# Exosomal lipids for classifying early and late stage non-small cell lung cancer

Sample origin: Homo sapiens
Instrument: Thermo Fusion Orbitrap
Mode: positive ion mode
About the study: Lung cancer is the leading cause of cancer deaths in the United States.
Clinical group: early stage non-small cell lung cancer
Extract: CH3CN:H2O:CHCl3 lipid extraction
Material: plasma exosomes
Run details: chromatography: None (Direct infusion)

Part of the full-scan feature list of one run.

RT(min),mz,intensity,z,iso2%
3.16,202.070,2.6e2,-,-
3.25,203.085,1.3e5,-,-
3.25,189.070,3.9e3,1,-
3.35,202.080,2.4e3,-,-
3.35,205.097,1.6e3,-,-
3.35,200.062,1.6e3,-,-
3.35,1215.812,1.2e3,-,-
3.35,1215.843,1.1e3,-,-
3.35,202.081,1.0e3,-,-
3.35,1215.891,9.7e2,-,-
3.35,1588.098,7.1e2,-,-
3.35,1587.995,6.2e2,-,-
3.35,345.848,4.3e2,-,-
3.35,960.631,4.1e2,-,-
3.35,203.090,3.0e2,-,-
3.35,201.077,3.0e2,-,-
3.35,187.210,2.6e2,-,-
3.45,201.070,2.1e3,-,-
3.45,1215.924,7.6e2,-,-
3.45,1588.118,6.1e2,-,-
3.45,205.088,5.3e2,-,-
3.45,202.083,4.7e2,-,-
3.45,202.047,4.1e2,-,-
3.45,216.076,3.8e2,-,-
3.45,460.463,2.8e2,-,-
3.55,1215.778,7.7e2,-,-
3.55,778.104,3.9e2,-,-
3.55,1170.531,3.9e2,-,-
3.55,202.088,3.0e2,-,-
3.64,202.078,5.6e5,-,-
3.64,206.109,6.2e2,-,-
3.94,594.161,3.8e5,-,-
3.94,386.186,7.2e4,-,-
3.94,660.317,6.4e4,-,-
4.03,590.426,1.3e6,1,6
4.03,634.453,1.2e6,1,5
4.03,546.400,1.2e6,1,4
4.03,678.479,1.1e6,1,-
4.03,502.374,9.5e5,1,-
4.03,722.505,9.3e5,1,6
4.03,353.136,8.0e5,1,-
4.03,458.348,7.4e5,1,-
4.03,766.531,6.4e5,1,6
4.03,810.557,3.2e5,1,-
4.03,414.321,2.7e5,1,-
4.03,427.378,2.5e5,1,-
4.03,419.316,2.4e5,1,-
4.03,638.520,2.0e5,1,-
4.03,444.405,2.0e5,1,-
4.03,594.494,2.0e5,1,-
4.03,449.360,1.8e5,1,-
4.03,682.547,1.7e5,1,-
4.03,665.272,1.6e5,1,-
4.03,441.298,1.6e5,1,-
4.03,384.217,1.3e5,-,-
4.03,402.228,1.2e5,-,-
4.03,854.584,1.2e5,1,-
4.03,726.573,1.1e5,-,-
4.03,458.322,1.1e5,2,-
4.03,371.147,1.1e5,-,-
4.03,436.309,1.1e5,2,-
4.03,574.395,9.9e4,-,-
4.03,530.369,9.7e4,-,-
4.03,683.283,9.7e4,-,-
4.03,399.251,9.5e4,-,-
4.03,480.335,9.3e4,2,-
4.03,414.296,9.1e4,2,-
4.03,486.343,8.5e4,-,-
4.03,679.438,8.4e4,-,-
4.03,550.468,8.2e4,-,-
4.03,560.416,8.1e4,-,-
4.03,618.421,7.8e4,-,-
4.03,635.412,7.6e4,-,-
4.03,648.432,7.6e4,-,-
4.03,604.406,7.5e4,-,-
4.03,547.359,7.5e4,-,-
4.03,591.385,7.4e4,-,-
4.03,560.379,7.1e4,-,-
4.03,516.390,7.0e4,-,-
4.03,692.495,7.0e4,-,-
4.03,662.448,6.9e4,-,-
4.03,348.181,6.9e4,-,-
4.03,442.316,6.8e4,-,-
4.03,370.295,6.7e4,-,-
4.03,706.474,6.5e4,-,-
4.03,723.464,6.4e4,-,-
4.03,402.181,6.2e4,-,-
4.03,503.333,6.1e4,-,-
4.03,770.599,6.1e4,-,-
4.03,898.610,6.0e4,-,-
4.03,692.458,5.9e4,-,-
4.03,516.353,5.9e4,-,-
4.03,472.363,5.8e4,-,-
4.03,528.499,5.7e4,-,-
4.03,397.295,5.7e4,-,-
4.03,472.327,5.4e4,-,-
4.03,767.490,5.0e4,-,-
4.03,736.484,4.9e4,-,-
4.03,750.500,4.7e4,-,-
4.03,904.826,4.5e4,-,-
4.03,540.447,3.7e4,-,-
4.03,554.463,3.5e4,-,-
4.12,647.459,1.6e6,1,10
4.12,648.462,6.8e5,1,-
4.12,786.601,6.8e5,-,-
4.12,685.415,1.3e5,-,-
4.12,604.442,1.1e5,-,-
4.12,669.441,9.0e4,1,-
4.12,468.390,7.4e4,-,-
4.12,736.521,7.4e4,-,-
4.12,512.416,6.9e4,-,-
4.12,214.253,6.7e4,-,-
4.12,531.199,6.6e4,-,-
4.12,723.661,5.6e4,-,-
4.12,441.321,5.1e4,-,-
4.12,502.348,5.0e4,-,-
4.12,612.505,5.0e4,-,-
4.12,590.433,4.9e4,-,-
4.12,226.180,4.9e4,-,-
4.12,242.284,4.8e4,-,-
4.12,906.260,4.3e4,-,-
4.12,250.178,3.9e4,-,-
4.12,490.286,3.7e4,-,-
4.12,448.350,3.7e4,-,-
4.12,811.516,3.6e4,-,-
4.21,410.856,7.0e4,-,-
4.21,548.828,6.7e4,-,-
4.30,301.205,4.7e4,-,-
4.39,384.223,5.8e4,-,-
4.39,686.418,5.3e4,-,-
4.39,430.244,4.9e4,-,-
4.39,372.347,4.6e4,-,-
4.39,641.149,4.2e4,-,-
4.39,489.314,4.0e4,-,-
4.39,425.215,3.7e4,-,-
4.39,685.206,3.6e4,-,-
4.48,284.295,5.5e4,-,-
4.48,302.269,5.4e4,-,-
4.48,299.314,5.0e4,-,-
4.48,511.328,4.7e4,-,-
4.48,570.458,4.7e4,-,-
4.48,310.238,4.5e4,-,-
4.48,271.319,4.4e4,-,-
4.48,313.971,4.3e4,-,-
4.48,553.459,4.3e4,-,-
4.48,368.389,4.1e4,-,-
4.48,752.790,3.8e4,-,-
4.48,664.603,3.8e4,-,-
4.48,328.205,3.7e4,-,-
4.48,835.757,3.6e4,-,-
4.57,902.817,1.8e5,-,-
4.57,465.218,4.4e4,-,-
4.66,786.601,6.4e5,-,-
4.66,904.832,6.2e4,-,-
4.66,217.107,5.2e4,-,-
4.75,874.786,4.8e5,-,-
4.75,684.803,5.8e4,-,-
4.75,781.555,4.9e4,-,-
4.75,228.232,4.4e4,-,-
4.75,1216.045,4.3e4,-,-
4.75,282.204,4.2e4,-,-
4.75,605.585,4.0e4,-,-
4.75,301.141,3.9e4,-,-
4.75,731.843,3.7e4,-,-
4.75,1057.916,3.6e4,-,-
4.93,294.240,2.9e4,-,-
5.02,651.866,3.5e4,-,-
5.11,750.793,6.8e4,-,-
5.20,906.826,5.1e4,-,-
5.20,823.485,4.3e4,-,-
5.20,583.879,4.1e4,-,-
5.20,640.833,3.6e4,-,-
5.20,431.917,3.4e4,-,-
5.20,668.870,3.2e4,-,-
5.20,447.904,3.0e4,-,-
5.38,354.895,3.6e4,-,-
5.47,663.855,5.1e4,-,-
5.47,504.858,5.0e4,-,-
5.47,204.084,3.3e4,-,-
5.55,902.817,1.8e5,-,-
5.55,635.880,4.1e4,-,-
5.64,338.342,8.8e6,-,-
5.64,906.760,4.2e4,-,-
5.64,242.284,3.7e4,-,-
5.73,474.291,7.0e4,-,-
5.73,561.331,5.4e4,-,-
5.73,562.343,5.0e4,-,-
5.73,511.328,4.9e4,-,-
5.73,624.236,4.5e4,-,-
5.73,538.431,4.2e4,-,-
5.73,332.228,4.1e4,-,-
5.73,831.805,4.0e4,-,-
5.73,505.425,4.0e4,-,-
5.73,693.484,3.9e4,-,-
5.73,879.530,3.8e4,-,-
5.73,696.438,3.8e4,-,-
5.73,908.776,3.6e4,-,-
5.82,786.601,6.2e5,-,-
5.82,850.786,9.2e4,-,-
5.82,656.458,5.3e4,-,-
5.82,518.317,5.2e4,-,-
5.82,412.434,4.8e4,-,-
5.82,255.123,4.7e4,-,-
5.82,531.468,4.6e4,-,-
5.82,280.162,4.5e4,-,-
5.82,432.368,4.4e4,-,-
5.82,794.606,4.3e4,-,-
5.82,281.211,4.3e4,-,-
5.82,986.926,3.6e4,-,-
5.82,381.298,3.6e4,-,-
5.82,250.188,3.5e4,-,-
5.82,1199.773,3.4e4,-,-
5.82,432.238,3.4e4,-,-
5.82,746.646,3.1e4,-,-
5.91,338.342,8.9e6,1,-
5.91,1215.836,7.2e4,-,-
5.91,313.201,5.3e4,-,-
5.91,301.141,5.0e4,-,-
5.91,299.314,4.6e4,-,-
5.91,257.247,4.4e4,-,-
5.91,540.535,4.1e4,-,-
5.91,700.484,4.0e4,-,-
5.91,233.154,3.9e4,-,-
6.00,874.786,4.9e5,-,-
6.00,295.190,6.2e4,-,-
6.00,430.265,6.2e4,-,-
6.00,281.175,6.2e4,-,-
6.00,692.406,5.9e4,-,-
6.00,386.238,5.4e4,-,-
6.00,512.504,5.3e4,-,-
6.00,609.389,5.2e4,-,-
6.00,906.710,5.0e4,-,-
6.00,193.159,4.9e4,-,-
6.00,739.650,4.6e4,-,-
6.00,392.314,4.6e4,-,-
6.00,257.138,4.5e4,-,-
6.00,271.319,4.4e4,-,-
6.00,785.653,4.4e4,-,-
6.00,430.244,4.4e4,-,-
6.00,1009.912,4.3e4,-,-
6.00,393.298,4.3e4,-,-
6.00,211.096,4.2e4,-,-
6.00,641.606,4.0e4,-,-
6.00,256.162,4.0e4,-,-
6.00,685.206,3.9e4,-,-
6.00,744.510,3.5e4,-,-
6.09,173.449,1.2e5,-,-
6.09,311.222,4.5e4,-,-
6.36,696.847,3.9e4,-,-
6.54,492.884,5.2e4,-,-
6.54,878.729,4.5e4,-,-
6.54,629.862,4.4e4,-,-
6.63,762.819,4.1e4,-,-
6.63,572.845,3.8e4,-,-
6.63,583.879,3.7e4,-,-
6.72,359.256,5.2e4,-,-
6.72,204.084,3.6e4,-,-
6.72,311.314,3.5e4,-,-
6.72,853.726,3.4e4,-,-
6.72,423.275,3.1e4,-,-
6.81,338.342,8.7e6,-,-
6.81,537.169,3.9e4,-,-
6.81,233.154,3.4e4,-,-
6.90,635.879,5.6e4,-,-
6.90,663.855,5.2e4,-,-
6.90,896.797,5.0e4,-,-
6.90,425.215,4.8e4,-,-
6.90,272.186,4.7e4,-,-
6.90,596.899,3.9e4,-,-
6.90,685.207,3.9e4,-,-
6.90,288.922,3.9e4,-,-
6.99,287.222,3.2e4,-,-
7.08,926.817,3.2e4,-,-
7.17,902.817,1.6e5,-,-
7.17,1002.795,4.1e4,-,-
7.17,803.559,3.9e4,-,-
7.17,815.700,3.4e4,-,-
7.26,362.339,4.1e4,-,-
7.26,626.484,2.9e4,-,-
7.35,313.971,4.7e4,-,-
7.44,431.917,4.1e4,-,-
7.44,282.204,3.3e4,-,-
7.53,598.848,3.7e4,-,-
7.62,676.864,4.9e4,-,-
7.62,1017.968,3.4e4,-,-
7.62,436.870,3.3e4,-,-
7.62,354.895,3.2e4,-,-
7.62,288.922,3.2e4,-,-
7.71,668.870,5.1e4,-,-
7.71,499.905,3.9e4,-,-
7.98,424.897,4.6e4,-,-
7.98,640.832,4.1e4,-,-
7.98,465.218,4.0e4,-,-
8.16,1215.747,7.9e4,-,-
8.16,895.715,5.2e4,-,-
8.25,786.601,8.1e5,-,-
8.25,874.786,4.9e5,-,-
8.25,902.817,2.1e5,-,-
8.25,823.485,9.0e4,-,-
8.25,696.607,6.2e4,-,-
8.25,904.832,6.1e4,-,-
8.25,696.526,5.7e4,-,-
8.25,781.555,5.4e4,-,-
8.25,723.661,5.3e4,-,-
8.25,205.159,5.0e4,-,-
8.25,505.425,4.9e4,-,-
8.25,282.191,4.3e4,-,-
8.25,605.357,4.3e4,-,-
8.25,538.431,4.3e4,-,-
8.25,692.625,4.3e4,-,-
8.25,334.310,4.2e4,-,-
8.25,223.169,4.0e4,-,-
8.25,255.123,3.9e4,-,-
8.25,925.805,3.9e4,-,-
8.25,210.121,3.7e4,-,-
8.25,531.408,3.5e4,-,-
8.25,561.331,3.4e4,-,-
8.25,696.438,3.4e4,-,-
8.34,701.410,2.2e5,-,-
8.34,764.574,4.5e4,-,-
8.34,906.710,4.4e4,-,-
8.34,624.236,4.3e4,-,-
8.34,540.330,3.7e4,-,-
8.34,587.549,3.6e4,-,-
8.34,368.389,3.5e4,-,-
8.34,517.305,3.3e4,-,-
8.43,599.444,5.0e4,-,-
8.43,1002.795,4.2e4,-,-
8.43,217.107,4.2e4,-,-
8.52,228.232,4.9e4,-,-
8.52,871.758,4.1e4,-,-
8.52,298.274,3.9e4,-,-
8.52,641.606,3.8e4,-,-
8.52,294.240,3.2e4,-,-
8.61,711.548,5.2e4,-,-
8.61,384.223,5.1e4,-,-
8.61,518.317,5.1e4,-,-
8.61,474.402,4.5e4,-,-
8.61,926.817,4.3e4,-,-
8.61,284.295,4.2e4,-,-
8.61,425.215,4.0e4,-,-
8.61,612.181,3.9e4,-,-
8.61,573.161,3.5e4,-,-
8.61,503.377,3.3e4,-,-
8.70,692.406,5.6e4,-,-
8.70,540.535,3.9e4,-,-
8.70,287.222,3.6e4,-,-
9.06,310.238,4.1e4,-,-
9.06,328.205,3.5e4,-,-
9.15,217.107,4.0e4,-,-
9.15,354.895,3.1e4,-,-
9.15,480.841,3.1e4,-,-
9.24,794.606,4.0e4,-,-
9.33,835.757,3.6e4,-,-
9.33,530.469,3.2e4,-,-
9.42,271.319,3.4e4,-,-
9.60,334.310,3.0e4,-,-
9.69,703.867,4.2e4,-,-
9.77,218.920,3.4e4,-,-
9.86,460.924,2.7e4,-,-
9.95,257.247,4.4e4,-,-
10.04,236.209,4.2e4,-,-
